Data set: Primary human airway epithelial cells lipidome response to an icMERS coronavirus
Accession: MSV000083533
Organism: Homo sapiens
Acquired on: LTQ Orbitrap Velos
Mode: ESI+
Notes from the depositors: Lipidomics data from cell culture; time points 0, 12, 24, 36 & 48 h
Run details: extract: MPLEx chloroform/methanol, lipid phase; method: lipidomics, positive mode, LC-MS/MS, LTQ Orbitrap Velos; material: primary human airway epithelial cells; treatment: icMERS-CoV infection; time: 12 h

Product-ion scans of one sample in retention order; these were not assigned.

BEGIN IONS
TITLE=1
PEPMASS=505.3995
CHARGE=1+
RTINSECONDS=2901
376.3468 6
406.3877 4
414.4539 6
417.1330 3
419.6960 5
443.1674 4
447.5208 12
448.3906 4
462.4504 4
470.8086 5
471.4221 6
476.5152 3
488.5449 100
489.5094 15
490.4160 3
END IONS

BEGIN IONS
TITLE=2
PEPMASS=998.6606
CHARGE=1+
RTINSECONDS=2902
494.5386 19
512.5735 100
674.6328 15
811.0770 4
836.6942 34
837.4404 4
885.3199 5
924.5615 6
936.9194 4
970.7466 5
980.2936 9
980.8983 23
981.7576 3
END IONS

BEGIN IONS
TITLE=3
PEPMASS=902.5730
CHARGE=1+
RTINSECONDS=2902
106.8925 13
119.0445 15
184.0735 41
205.8530 10
228.1732 11
371.4424 13
376.2207 13
685.4229 10
712.8175 13
717.7381 13
817.4943 100
880.6111 13
END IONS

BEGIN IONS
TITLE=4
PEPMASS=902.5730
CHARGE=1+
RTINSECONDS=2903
286.8980 9
452.5118 9
564.4004 8
566.5367 7
603.6558 14
620.4391 7
644.5179 7
648.3584 10
715.0043 7
717.7804 29
760.2264 8
761.6661 7
772.5776 10
800.6105 11
815.7284 25
817.6096 100
828.7161 7
840.9037 8
842.5022 8
844.7339 31
845.4648 7
847.5468 9
857.7976 11
866.6909 9
872.8805 7
884.1918 14
884.8445 62
885.6632 17
END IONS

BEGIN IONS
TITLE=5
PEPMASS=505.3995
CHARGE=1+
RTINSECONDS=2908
194.1510 5
221.1710 7
233.2388 4
235.1010 3
255.2686 3
265.1877 3
277.2420 8
281.2111 18
299.3583 10
307.2264 4
357.2006 7
373.3281 5
385.3247 10
401.3793 29
403.6749 5
408.2011 3
420.1356 4
421.6514 8
445.7400 7
447.3113 17
449.3650 10
473.5004 8
487.5711 100
488.5377 12
497.1325 18
END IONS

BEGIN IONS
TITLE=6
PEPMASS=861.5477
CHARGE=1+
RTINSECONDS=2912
284.1400 8
299.0830 14
311.3708 8
337.2866 10
339.4143 11
399.3861 15
479.3778 8
497.3521 18
499.2718 16
505.3466 12
519.6105 24
535.6802 7
537.5968 19
551.3773 8
579.4231 15
581.5070 8
601.7614 52
619.7450 33
676.8745 50
678.7754 8
699.6785 17
741.5607 12
774.6840 13
783.7458 11
801.9144 13
803.7935 20
843.6298 100
844.7676 34
END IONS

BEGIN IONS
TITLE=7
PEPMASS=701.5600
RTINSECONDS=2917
184.0459 100
518.5865 4
641.5273 7
642.5093 23
643.6182 4
683.6492 17
END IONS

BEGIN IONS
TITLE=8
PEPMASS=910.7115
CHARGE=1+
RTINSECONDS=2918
283.1544 5
430.1726 3
433.2476 4
575.6384 100
648.8488 6
649.6849 10
650.7235 15
651.7072 6
791.4891 5
798.7069 3
817.5864 4
835.1005 5
850.7802 5
852.9005 7
892.7274 14
893.8644 7
END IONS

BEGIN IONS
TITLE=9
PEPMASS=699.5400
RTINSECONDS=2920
184.0282 100
638.6031 5
639.5741 46
640.5519 29
641.5568 10
681.5974 20
END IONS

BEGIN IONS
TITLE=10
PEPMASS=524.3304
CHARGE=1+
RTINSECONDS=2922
117.1076 10
131.1547 4
167.1633 18
183.9533 5
193.2198 5
207.1483 12
221.1819 23
233.2407 8
235.1965 9
296.3688 7
311.2516 23
313.3109 5
325.2896 9
351.3703 8
352.3940 4
387.4791 5
429.3522 88
451.5448 4
466.4655 5
467.5001 4
478.7643 6
479.5874 5
488.4025 9
489.4820 7
494.3943 5
505.7268 18
506.5378 100
507.3880 61
END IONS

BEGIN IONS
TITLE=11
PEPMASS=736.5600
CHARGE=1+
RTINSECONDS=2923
184.1291 91
185.1970 15
207.1143 10
475.4979 6
494.4781 5
496.4232 4
498.7726 7
509.7029 4
549.7207 15
550.7013 20
551.6037 100
577.5078 4
588.7928 4
595.6394 25
617.2270 4
638.7123 4
642.5455 5
649.6428 7
660.7037 13
677.6246 21
678.7020 95
692.3125 8
700.5769 6
701.7734 4
718.6959 55
719.6219 31
725.1450 5
728.0996 5
END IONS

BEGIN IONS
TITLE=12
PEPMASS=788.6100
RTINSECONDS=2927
184.0273 100
184.9564 12
603.6171 69
770.6637 20
771.6359 4
END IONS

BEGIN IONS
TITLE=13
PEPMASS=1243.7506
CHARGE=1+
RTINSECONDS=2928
340.3380 15
438.3215 15
501.7676 15
528.5184 26
554.5719 17
601.5040 25
638.5771 13
650.0527 22
677.6174 15
730.7671 28
762.8275 21
817.9304 16
823.7771 40
830.4417 20
843.6808 17
845.1323 24
887.9426 43
921.9349 21
966.7837 13
969.9009 24
1038.4415 27
1040.9246 88
1096.8738 23
1148.2968 15
1170.1859 31
1201.2168 13
1214.1062 27
1225.9043 100
END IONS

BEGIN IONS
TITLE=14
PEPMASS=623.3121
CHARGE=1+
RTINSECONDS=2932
267.2447 44
322.0123 26
567.3773 11
604.5304 8
606.2432 100
END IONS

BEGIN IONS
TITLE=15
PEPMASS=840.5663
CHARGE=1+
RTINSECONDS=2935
184.1597 25
364.0190 8
407.4902 6
429.4806 7
457.4150 6
463.4196 18
476.3426 14
477.3875 17
478.3932 8
485.3316 28
501.3639 24
502.3283 24
605.4019 7
655.5562 100
682.4967 7
725.8174 51
753.8126 13
763.9261 9
766.5000 6
769.1824 7
769.7981 12
780.8485 11
781.8918 18
782.8807 15
805.0123 8
822.6501 73
823.7067 17
829.8789 9
END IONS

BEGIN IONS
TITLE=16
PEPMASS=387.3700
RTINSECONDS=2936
95.1127 4
105.0744 14
111.1279 6
137.1800 3
249.2751 11
267.2982 100
369.3844 10
END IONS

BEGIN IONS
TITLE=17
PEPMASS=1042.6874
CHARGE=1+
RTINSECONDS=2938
538.6667 17
556.5930 100
718.5570 28
880.2360 9
880.8616 44
1024.8479 6
END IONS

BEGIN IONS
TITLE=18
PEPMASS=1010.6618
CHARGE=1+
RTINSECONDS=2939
251.1687 4
466.2245 4
488.3980 6
506.5182 40
524.5933 14
540.5834 7
603.6019 5
610.5320 5
630.5582 5
686.7679 7
744.4381 4
830.7003 9
834.8181 7
848.8076 32
863.5316 5
869.8319 8
891.5503 5
913.1797 4
920.4871 5
934.8212 10
946.2145 7
952.4456 6
966.6952 4
974.8041 5
975.7479 8
976.6088 6
992.7938 100
993.9218 16
END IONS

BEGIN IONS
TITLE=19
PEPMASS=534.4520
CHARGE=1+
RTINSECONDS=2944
97.0210 49
98.9370 41
143.1696 36
184.0735 66
240.0571 42
266.2610 40
300.8206 41
340.1243 39
479.2316 100
END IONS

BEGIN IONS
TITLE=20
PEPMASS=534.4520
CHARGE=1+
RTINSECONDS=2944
195.1570 3
282.3017 3
284.2512 5
296.3078 9
343.2288 4
378.2956 7
386.4420 5
400.3386 3
413.3085 3
434.4545 3
442.9714 4
456.3105 4
462.4055 3
474.4267 4
476.5362 8
479.3870 29
488.6707 8
492.5177 3
498.5988 13
499.2454 5
502.5560 9
516.4687 100
517.6013 21
END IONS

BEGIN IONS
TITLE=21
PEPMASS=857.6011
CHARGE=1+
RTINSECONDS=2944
184.0729 12
265.0086 3
283.0186 100
575.5020 18
597.4868 4
END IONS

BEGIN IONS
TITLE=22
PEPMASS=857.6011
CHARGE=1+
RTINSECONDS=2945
283.0357 85
481.3237 6
495.3817 18
497.4525 3
519.4723 25
521.4219 6
575.6808 46
597.6064 100
615.7779 5
672.6077 4
726.8810 4
821.9268 3
839.7643 29
840.7399 3
END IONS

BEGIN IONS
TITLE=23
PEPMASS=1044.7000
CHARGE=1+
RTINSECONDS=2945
538.6633 12
539.6659 10
540.6612 7
556.6378 44
557.6537 86
558.6158 82
718.7573 14
719.8051 17
720.7841 29
778.6752 3
880.9253 9
881.9348 25
882.7644 100
883.7847 33
1026.9689 30
1027.9390 3
END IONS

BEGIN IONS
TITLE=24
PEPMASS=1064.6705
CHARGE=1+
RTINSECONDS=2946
902.8348 100
903.8217 56
END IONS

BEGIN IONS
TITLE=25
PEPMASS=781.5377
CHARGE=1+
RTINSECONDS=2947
184.1395 4
337.2169 4
339.2741 27
363.3238 28
365.4169 6
443.3535 4
553.6404 4
581.4454 4
595.5111 7
609.5126 6
621.3995 3
622.5631 6
623.5494 5
627.6868 17
651.6183 4
689.6195 24
707.6172 45
722.6989 12
723.8075 3
725.6311 19
745.6638 3
763.6177 100
764.4718 5
END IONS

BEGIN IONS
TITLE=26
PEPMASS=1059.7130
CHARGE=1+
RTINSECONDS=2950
221.1980 23
297.1773 18
341.2679 28
446.3587 27
498.2856 23
499.4315 20
573.6729 68
574.4899 37
623.5936 18
709.2446 50
722.4607 21
760.7861 22
819.7391 28
825.5580 22
879.8202 31
889.3041 35
896.7572 30
897.8694 29
940.8887 18
961.9669 24
972.0421 20
977.8179 30
979.7471 19
980.9738 18
1000.0786 24
1029.4083 29
1041.6804 100
1042.8367 36
END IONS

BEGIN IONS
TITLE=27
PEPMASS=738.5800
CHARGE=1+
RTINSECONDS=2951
184.0219 100
185.0099 19
475.4112 5
476.4150 5
555.6215 5
679.4978 16
680.6621 3
720.6516 10
END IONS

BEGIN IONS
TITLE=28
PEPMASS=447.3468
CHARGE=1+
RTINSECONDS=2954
99.1102 16
141.0814 51
289.1693 100
307.2265 20
END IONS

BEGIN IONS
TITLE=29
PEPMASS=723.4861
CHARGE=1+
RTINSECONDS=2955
146.9817 15
184.0733 77
185.0771 10
540.4749 100
664.4671 43
END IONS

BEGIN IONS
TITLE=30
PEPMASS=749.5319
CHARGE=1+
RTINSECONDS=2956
184.0741 100
185.1233 24
186.1372 4
313.2936 24
339.3181 16
467.4631 6
475.4711 11
563.6422 6
564.5939 46
566.7445 4
577.6483 5
608.7639 7
613.5870 6
625.6168 7
630.8021 5
644.6896 5
651.6030 10
655.6117 4
661.9578 4
690.7622 7
691.6379 8
705.8397 6
713.7487 5
714.7777 8
721.7659 12
731.6963 54
732.6483 9
740.8936 12
END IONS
